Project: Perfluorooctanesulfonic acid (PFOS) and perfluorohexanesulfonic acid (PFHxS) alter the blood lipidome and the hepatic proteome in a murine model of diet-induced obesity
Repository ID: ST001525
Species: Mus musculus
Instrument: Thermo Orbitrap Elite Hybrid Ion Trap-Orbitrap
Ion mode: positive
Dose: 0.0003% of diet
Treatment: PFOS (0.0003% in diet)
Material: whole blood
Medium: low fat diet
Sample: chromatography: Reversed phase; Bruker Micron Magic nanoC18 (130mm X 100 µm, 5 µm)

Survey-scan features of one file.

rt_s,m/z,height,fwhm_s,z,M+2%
1712,557.617,1.2e3,31,-,-
1713,532.617,6.2e3,19,3,-
1713,415.052,2.4e3,100,-,-
1713,600.576,2.1e3,29,3,-
1713,531.299,1.9e3,19,-,-
1713,555.965,1.7e3,51,3,-
1713,569.614,1.3e3,11,3,-
1716,510.969,2.9e3,23,3,-
1716,566.930,2.0e3,26,3,-
1716,537.287,1.6e3,40,-,-
1716,657.368,1.4e3,75,-,-
1716,597.273,1.3e3,14,-,-
1716,586.356,1.1e3,12,-,-
1716,403.231,1.1e3,36,-,-
1719,447.123,3.8e3,21,-,-
1719,570.340,2.4e3,16,-,-
1719,523.972,2.4e3,24,-,-
1719,532.637,1.4e3,49,-,-
1719,647.707,1.2e3,18,-,-
1719,443.141,1.2e3,273,-,-
1719,539.964,1.1e3,28,-,-
1722,540.654,1.2e3,36,-,-
1722,584.290,1.1e3,25,-,-
1722,550.290,1.1e3,18,-,-
1724,615.251,1.2e3,47,-,-
1725,547.960,1.4e3,43,-,-
1725,570.641,1.2e3,15,-,-
1725,697.402,1.1e3,25,-,-
1725,489.139,1.0e3,8,-,-
1727,540.299,1.2e3,17,-,-
1727,597.292,1.1e3,19,-,-
1728,547.292,3.6e3,43,3,-
1728,511.121,1.4e3,9,-,-
1728,536.661,1.3e3,31,3,-
1730,525.644,1.9e3,50,3,-
1730,545.640,1.6e3,41,3,-
1731,499.179,5.7e3,13,1,-
1731,538.313,2.4e3,25,3,-
1731,667.365,2.3e3,13,-,-
1731,672.320,1.9e3,12,-,-
